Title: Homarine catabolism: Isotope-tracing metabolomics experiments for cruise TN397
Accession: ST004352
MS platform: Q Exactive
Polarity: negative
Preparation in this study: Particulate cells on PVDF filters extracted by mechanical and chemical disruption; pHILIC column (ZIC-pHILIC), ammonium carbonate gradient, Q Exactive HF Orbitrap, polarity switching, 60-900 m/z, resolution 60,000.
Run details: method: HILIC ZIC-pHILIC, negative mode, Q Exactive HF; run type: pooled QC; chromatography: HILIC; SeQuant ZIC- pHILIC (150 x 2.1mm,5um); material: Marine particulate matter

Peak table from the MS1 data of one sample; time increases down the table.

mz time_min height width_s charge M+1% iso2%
219.0452 10.91 6.9e4 10 - - -
160.0275 10.91 6.0e4 8 - - -
135.8938 10.91 5.8e4 10 - - -
205.0730 10.91 5.6e4 6 - - -
195.0438 10.91 5.5e4 16 - - -
147.0300 10.91 5.0e4 5 - - -
155.0355 10.91 5.0e4 24 - - -
121.0590 10.91 4.4e4 4 - - -
119.0353 10.91 4.0e4 13 - - -
155.9103 10.93 4.0e5 4 - - -
157.9074 10.93 2.9e5 4 - - -
217.0482 10.93 2.5e5 10 - - -
217.9297 10.93 1.7e5 4 - - -
219.9270 10.93 1.4e5 4 - - -
79.9562 10.93 1.3e5 12 - - -
181.9654 10.93 1.2e5 5 - - -
96.0555 10.93 1.1e5 7 - - -
150.0300 10.93 8.6e4 5 - - -
312.9086 10.93 7.9e4 6 - - -
107.0433 10.94 4.0e5 7 - - -
115.0753 10.94 2.0e5 5 - - -
136.8906 10.94 1.7e5 9 - - -
61.0013 10.94 1.4e5 6 - - -
209.9339 10.94 1.2e5 5 - - -
271.0043 10.94 6.4e4 5 - - -
123.0666 10.94 5.9e4 15 - - -
211.9311 10.94 5.8e4 9 - - -
132.8668 10.94 5.8e4 14 - - -
183.9624 10.94 5.1e4 5 - - -
169.8333 10.96 8.7e4 10 - - -
74.9607 10.96 7.3e4 11 - - -
181.0714 10.96 6.8e4 9 - - -
170.9962 10.96 6.2e4 5 - - -
253.0930 10.96 5.6e4 29 - - -
247.0405 10.96 5.2e4 5 - - -
171.8307 10.96 5.0e4 8 - - -
61.0174 10.99 4.3e5 11 - - -
213.0736 10.99 9.2e4 7 - - -
214.0804 10.99 8.7e4 11 - - -
125.0051 10.99 5.7e4 5 - - -
297.9727 10.99 5.7e4 4 - - -
167.8360 10.99 5.4e4 15 - - -
204.0510 10.99 3.9e4 7 - - -
99.0188 11.01 2.0e5 9 - - -
125.0710 11.01 4.2e4 15 - - -
105.0447 11.02 4.1e5 10 - - -
61.0043 11.02 7.5e4 6 - - -
330.0612 11.02 6.8e4 22 - - -
230.1046 11.02 5.0e4 10 - - -
107.0240 11.04 3.8e5 72 - - -
137.0347 11.04 1.4e5 19 - - -
161.0825 11.04 1.0e5 17 - - -
139.0503 11.04 9.3e4 6 - - -
120.0193 11.04 9.3e4 27 - - -
76.9902 11.04 7.9e4 6 - - -
95.0603 11.04 5.9e4 16 - - -
288.9090 11.04 5.1e4 17 - - -
93.0196 11.04 4.3e4 10 - - -
96.0444 11.04 4.1e4 9 - - -
95.0240 11.05 4.1e5 81 - - -
147.0667 11.05 3.6e5 41 - - -
124.0506 11.05 3.5e5 21 - - -
146.0714 11.05 2.0e5 8 - - -
149.0460 11.05 2.0e5 54 - - -
173.0826 11.05 1.8e5 48 - - -
160.0508 11.05 1.7e5 16 - - -
84.0192 11.05 1.5e5 19 - - -
202.0730 11.05 1.5e5 13 - - -
164.0457 11.05 1.2e5 15 - - -
166.0615 11.05 1.2e5 7 - - -
98.0348 11.05 1.1e5 14 - - -
165.0775 11.05 1.1e5 6 - - -
96.0080 11.05 1.1e5 18 - - -
160.0620 11.05 1.0e5 6 - - -
107.0369 11.05 1.0e5 61 - - -
203.0932 11.05 9.6e4 5 - - -
178.0616 11.05 8.3e4 50 - - -
204.0886 11.05 7.9e4 34 - - -
205.0724 11.05 7.8e4 5 - - -
193.0727 11.05 7.1e4 62 - - -
176.0823 11.05 6.4e4 13 - - -
151.0505 11.05 6.3e4 59 - - -
94.0400 11.05 6.2e4 21 - - -
93.0447 11.05 5.6e4 63 - - -
172.0704 11.05 5.5e4 7 - - -
177.0411 11.05 4.3e4 9 - - -
160.0701 11.05 4.1e4 7 - - -
61.0081 11.07 5.6e4 10 - - -
232.9245 11.08 7.7e4 26 - - -
112.0142 11.08 5.8e4 28 - - -
122.0349 11.10 3.9e5 14 - - -
73.0157 11.10 1.2e5 37 - - -
170.9962 11.10 6.4e4 7 - - -
158.0352 11.10 5.9e4 8 - - -
61.0367 11.10 5.4e4 7 - - -
140.9646 11.10 5.2e4 17 - - -
97.0032 11.10 4.8e4 16 - - -
117.0911 11.10 3.9e4 27 - - -
66.0085 11.11 3.6e5 39 - - -
108.0192 11.11 2.5e5 42 - - -
154.0613 11.11 1.7e5 16 - - -
115.0389 11.11 1.5e5 15 - - -
138.0299 11.11 1.0e5 16 - - -
96.9590 11.11 7.7e4 8 - - -
117.0448 11.11 5.7e4 41 - - -
215.0097 11.11 4.5e4 11 - - -
99.0189 11.13 2.7e5 127 - - -
95.9750 11.13 2.1e5 17 - - -
185.0826 11.13 9.2e4 52 - - -
191.0933 11.13 7.3e4 50 - - -
199.0735 11.13 4.8e4 12 - - -
148.9611 11.13 4.6e4 13 - - -
171.1383 11.13 4.5e4 18 - - -
214.0813 11.14 7.9e4 14 - - -
158.0716 11.14 5.0e4 13 - - -
144.9746 11.16 4.4e4 9 - - -
115.0291 11.17 7.1e4 32 - - -
243.0997 11.17 6.0e4 16 - - -
93.0276 11.17 5.6e4 9 - - -
99.0076 11.17 4.7e4 13 - - -
218.0680 11.17 4.3e4 11 - - -
72.9919 11.19 1.6e5 26 - - -
165.0398 11.19 1.4e5 13 - - -
321.0497 11.19 1.3e5 14 - - -
132.9834 11.19 5.5e4 15 - - -
101.0233 11.20 1.8e5 26 - - -
215.0326 11.20 1.0e5 11 - - -
145.0134 11.20 8.0e4 9 - - -
174.9541 11.20 5.9e4 17 - - -
286.1067 11.22 8.3e4 13 - - -
312.1303 11.23 2.5e5 9 - - -
61.0270 11.23 9.3e4 23 - - -
126.0299 11.23 5.4e4 19 - - -
116.0343 11.23 5.1e4 21 - - -
155.0453 11.23 4.0e4 9 - - -
154.9465 11.25 2.5e5 16 - - -
178.0364 11.25 1.0e5 12 - - -
85.0283 11.26 2.8e5 19 - - -
112.0393 11.26 7.9e4 40 - - -
65.9974 11.28 3.1e5 39 - - -
67.0289 11.28 1.7e5 53 - - -
191.0562 11.28 9.9e4 19 - - -
137.0459 11.28 8.1e4 8 - - -
79.0290 11.28 7.6e4 30 - - -
129.0296 11.28 7.2e4 30 - - -
61.0368 11.28 6.9e4 6 - - -
149.0540 11.28 4.3e4 9 - - -
124.0506 11.29 3.1e5 68 - - -
111.0553 11.29 3.0e5 94 - - -
280.1041 11.29 1.5e5 10 - - -
237.0614 11.29 6.9e4 15 - - -
115.0503 11.29 4.8e4 26 - - -
135.0191 11.29 4.6e4 22 - - -
97.0032 11.29 4.5e4 5 - - -
193.0137 11.29 4.0e4 6 - - -
159.0669 11.31 3.7e5 48 - - -
123.0553 11.31 3.6e5 69 - - -
175.0619 11.31 2.6e5 34 - - -
186.0779 11.31 2.6e5 27 - - -
121.0397 11.31 2.0e5 32 - - -
177.0775 11.31 1.9e5 47 - - -
146.0715 11.31 1.8e5 34 - - -
119.0240 11.31 1.6e5 9 - - -
146.0351 11.31 1.4e5 19 - - -
119.0604 11.31 1.1e5 19 - - -
184.0623 11.31 1.0e5 25 - - -
162.0777 11.31 9.1e4 62 - - -
201.0778 11.31 8.8e4 28 - - -
289.0417 11.31 5.5e4 9 - - -
135.9700 11.31 4.7e4 67 - - -
180.0771 11.31 4.5e4 6 - - -
199.0734 11.31 4.5e4 5 - - -
122.0349 11.33 4.2e5 14 - - -
90.0086 11.33 4.1e5 10 - - -
110.0349 11.33 4.0e5 74 - - -
93.0083 11.33 3.3e5 32 - - -
189.0777 11.33 2.2e5 13 - - -
89.0133 11.33 1.8e5 26 - - -
198.0781 11.33 1.7e5 33 - - -
187.0619 11.33 1.5e5 19 - - -
134.0714 11.33 1.4e5 34 - - -
133.0398 11.33 1.3e5 14 - - -
108.0556 11.33 1.3e5 49 - - -
129.0911 11.33 1.2e5 78 - - -
210.0783 11.33 1.1e5 5 - - -
135.0667 11.33 1.0e5 25 - - -
225.0891 11.33 8.6e4 26 - - -
142.0401 11.33 8.2e4 38 - - -
151.0617 11.33 7.5e4 35 - - -
155.0353 11.33 7.0e4 6 - - -
169.0513 11.33 6.8e4 24 - - -
148.0620 11.33 6.4e4 47 - - -
158.0351 11.33 6.1e4 33 - - -
159.0304 11.33 5.5e4 15 - - -
239.1055 11.33 5.5e4 19 - - -
199.0619 11.33 5.0e4 6 - - -
117.0199 11.33 4.6e4 5 - - -
535.1517 11.36 2.8e5 6 1 22 -
441.0377 11.36 1.4e5 9 - - -
289.0544 11.36 1.2e5 8 - - -
183.0671 11.36 7.5e4 46 - - -
228.0697 11.36 5.0e4 26 - - -
157.0114 11.36 4.8e4 10 - - -
88.0393 11.37 2.9e5 9 - - -
133.0591 11.37 1.0e5 62 - - -
176.0823 11.37 4.9e4 14 - - -
195.0505 11.39 2.3e5 13 - - -
158.0715 11.39 6.0e4 44 - - -
167.0430 11.39 5.0e4 6 - - -
115.0390 11.40 2.5e5 15 - - -
171.1384 11.40 6.0e4 8 - - -
127.0503 11.42 1.8e5 15 - - -
61.0430 11.42 6.1e4 13 - - -
115.0056 11.42 4.4e4 11 - - -
96.0192 11.42 4.0e4 13 - - -
131.0453 11.43 3.0e5 9 - - -
331.1150 11.43 1.7e5 11 1 25 -
61.0040 11.43 7.8e4 19 - - -
169.0974 11.43 5.5e4 13 - - -
287.1254 11.43 5.5e4 6 - - -
82.9598 11.43 5.2e4 18 - - -
173.0450 11.45 2.6e5 11 - - -
114.0186 11.45 1.5e5 64 - - -
243.0989 11.45 1.4e5 15 - - -
164.0822 11.46 7.7e4 50 - - -
179.0567 11.46 6.5e4 27 - - -
241.0118 11.46 5.4e4 9 - - -
319.0274 11.46 4.6e4 7 - - -
215.0564 11.46 3.9e4 8 - - -
143.0347 11.48 6.6e4 20 - - -
136.8906 11.48 5.0e4 7 - - -
219.0508 11.49 9.9e4 10 - - -
118.0499 11.49 8.0e4 5 - - -
125.0710 11.49 4.5e4 16 - - -
138.0319 11.51 5.6e4 5 - - -
213.0736 11.52 9.4e4 9 - - -
200.0572 11.52 6.9e4 16 - - -
85.0396 11.52 6.4e4 19 - - -
84.0443 11.54 4.3e4 29 - - -
176.0569 11.55 5.2e4 21 - - -
71.0127 11.57 3.7e5 13 - - -
292.0724 11.57 1.0e5 11 - - -
140.0456 11.57 9.1e4 23 - - -
156.0559 11.57 7.8e4 49 - - -
84.0272 11.57 7.8e4 54 - - -
61.0174 11.58 4.4e5 18 - - -
171.0057 11.58 4.4e5 12 - - -
157.1226 11.58 1.3e5 121 - - -
256.0955 11.58 1.3e5 12 - - -
129.0548 11.58 8.4e4 55 - - -
196.0625 11.58 5.9e4 40 - - -
211.0735 11.58 5.7e4 5 - - -
91.0389 11.58 4.6e4 16 - - -
78.9579 11.58 4.5e4 15 - - -
318.0961 11.60 4.4e5 12 1 12 -
197.0216 11.60 1.2e5 11 - - -
167.0569 11.61 6.5e4 22 - - -
116.0343 11.61 6.1e4 35 - - -
132.9834 11.61 6.0e4 12 - - -
171.1383 11.61 5.4e4 18 - - -
146.0544 11.63 6.0e4 61 - - -
80.0106 11.63 5.9e4 64 - - -
132.0193 11.63 5.4e4 15 - - -
140.9647 11.63 5.2e4 12 - - -
159.0303 11.63 5.1e4 11 - - -
172.0508 11.63 5.0e4 9 - - -
212.9375 11.63 4.8e4 16 - - -
137.0540 11.63 3.9e4 16 - - -
162.0666 11.64 3.1e5 41 - - -
144.0558 11.64 2.2e5 28 - - -
172.0622 11.64 1.6e5 64 - - -
190.0729 11.64 1.4e5 36 - - -
134.9596 11.64 1.3e5 19 - - -
135.0554 11.64 1.2e5 46 - - -
158.0464 11.64 1.2e5 5 - - -
119.0604 11.64 1.1e5 36 - - -
200.0937 11.64 1.1e5 8 - - -
123.0189 11.64 1.1e5 67 - - -
237.1243 11.64 1.1e5 24 - - -
216.0889 11.64 1.1e5 47 - - -
77.9684 11.64 9.8e4 24 - - -
155.0355 11.64 7.2e4 8 - - -
194.9393 11.64 7.1e4 20 - - -
204.0887 11.64 7.1e4 42 - - -
228.0888 11.64 6.5e4 26 - - -
80.0242 11.64 4.7e4 12 - - -
173.9569 11.66 3.4e5 19 - - -
61.1154 11.66 2.4e5 36 - - -
292.8917 11.66 1.1e5 15 - - -
99.0440 11.66 4.9e4 17 - - -
210.9314 11.67 4.3e5 18 - - -
232.9245 11.67 4.1e5 16 - - -
174.9542 11.67 2.2e5 18 - - -
278.0007 11.67 1.2e5 9 - - -
130.9563 11.67 8.4e4 36 - - -
233.9242 11.67 6.9e4 16 - - -
286.9122 11.69 2.8e5 15 - - -
194.9054 11.69 2.0e5 44 - - -
96.9837 11.69 1.6e5 25 - - -
94.0400 11.69 6.3e4 35 - - -
99.9690 11.69 4.6e4 12 - - -
174.0666 11.71 7.6e4 22 - - -
110.0237 11.71 7.3e4 48 - - -
287.9114 11.71 4.5e4 7 - - -
174.8891 11.71 4.2e4 4 - - -
115.0502 11.71 4.1e4 23 - - -
117.0198 11.72 8.2e4 10 - - -
94.0035 11.72 8.0e4 84 - - -
115.0139 11.72 5.3e4 15 - - -
93.0276 11.72 5.2e4 9 - - -
211.9310 11.72 5.2e4 10 - - -
96.0192 11.72 4.8e4 5 - - -
76.9868 11.74 3.3e5 7 - - -
310.9024 11.74 2.2e5 15 - - -
209.9338 11.74 1.1e5 18 - - -
174.9615 11.74 6.2e4 10 - - -
76.0028 11.75 1.7e5 52 - - -
155.9461 11.77 1.0e5 18 - - -
156.9431 11.77 7.9e4 21 - - -
288.9091 11.78 1.6e5 14 - - -
78.9657 11.78 7.4e4 20 - - -
164.0709 11.78 6.4e4 13 - - -
234.9213 11.78 4.9e4 10 - - -
227.0574 11.78 4.5e4 15 - - -
61.0359 11.81 1.3e5 24 - - -
122.0713 11.81 4.9e4 11 - - -
124.0201 11.81 4.2e4 12 - - -
211.0374 11.83 3.1e5 11 - - -
116.9275 11.83 2.9e5 69 - - -
151.0392 11.83 4.9e4 18 - - -
137.0710 11.83 4.7e4 10 - - -
235.9535 11.84 9.8e4 24 - - -
188.0935 11.84 4.8e4 8 - - -
99.0439 11.84 4.3e4 11 - - -
346.0560 11.86 1.7e5 21 - - -
213.0884 11.89 7.0e4 10 - - -
137.0459 11.89 6.8e4 31 - - -
169.0512 11.89 5.7e4 10 - - -
151.0616 11.89 5.2e4 15 - - -
283.2645 11.90 1.1e5 55 - - -
82.9598 11.90 6.6e4 15 - - -
188.0559 11.92 2.5e5 16 - - -
95.0603 11.92 6.2e4 14 - - -
61.0015 11.94 3.6e5 6 - - -
225.0891 11.94 8.5e4 10 - - -
191.0932 11.94 4.8e4 5 - - -
61.0174 11.95 3.9e5 13 - - -
61.9981 11.97 1.3e5 218 - - -
117.0448 11.97 5.6e4 17 - - -
202.0030 11.98 8.7e4 18 - - -
156.0558 11.98 6.0e4 41 - - -
91.0389 11.98 4.9e4 31 - - -
129.0183 12.00 6.6e4 13 - - -
88.0392 12.00 5.3e4 16 - - -
200.0567 12.00 5.2e4 13 - - -
137.9396 12.01 1.6e5 73 - - -
143.1069 12.01 1.5e5 155 - - -
82.9598 12.01 6.3e4 49 - - -
228.0697 12.01 4.9e4 54 - - -
179.0568 12.01 4.4e4 17 - - -
147.0422 12.03 8.6e4 12 - - -
115.0057 12.03 5.4e4 27 - - -
61.0359 12.04 1.2e5 27 - - -
61.0270 12.04 7.6e4 14 - - -
117.0910 12.04 5.1e4 5 - - -
331.0464 12.04 5.1e4 7 - - -
320.0112 12.06 2.8e5 16 - - -
168.0271 12.06 2.0e5 18 - - -
112.9845 12.06 4.6e4 7 - - -
315.0691 12.07 1.6e5 13 - - -
181.0136 12.07 1.4e5 14 - - -
151.0616 12.07 5.1e4 5 - - -
93.0195 12.07 4.5e4 5 - - -
121.0590 12.07 4.1e4 10 - - -
186.0253 12.09 1.9e5 20 - - -
315.0813 12.09 1.6e5 14 - - -
147.0513 12.09 8.9e4 18 - - -
272.0543 12.09 7.1e4 11 - - -
79.0289 12.10 4.3e4 7 - - -
116.0342 12.10 3.9e4 11 - - -
100.0393 12.12 1.1e5 96 - - -
103.0582 12.12 1.0e5 15 - - -
61.0368 12.12 8.4e4 5 - - -
135.9442 12.13 4.2e5 92 - - -
488.1628 12.13 1.1e5 9 - - -
194.9965 12.15 1.5e5 11 - - -
115.0139 12.15 4.5e4 10 - - -
341.1090 12.16 4.0e5 13 1 13 -
377.0859 12.16 9.0e4 12 - - -
217.0828 12.16 9.0e4 21 - - -
191.0932 12.16 6.0e4 5 - - -
157.0113 12.16 5.5e4 57 - - -
115.0503 12.16 4.7e4 19 - - -
94.0399 12.16 4.0e4 5 - - -
92.9588 12.18 6.1e4 19 - - -
135.9700 12.18 6.0e4 4 - - -
61.0043 12.21 9.2e4 35 - - -
143.0345 12.21 5.2e4 19 - - -
203.0934 12.21 4.6e4 11 - - -
339.0367 12.21 4.1e4 9 - - -
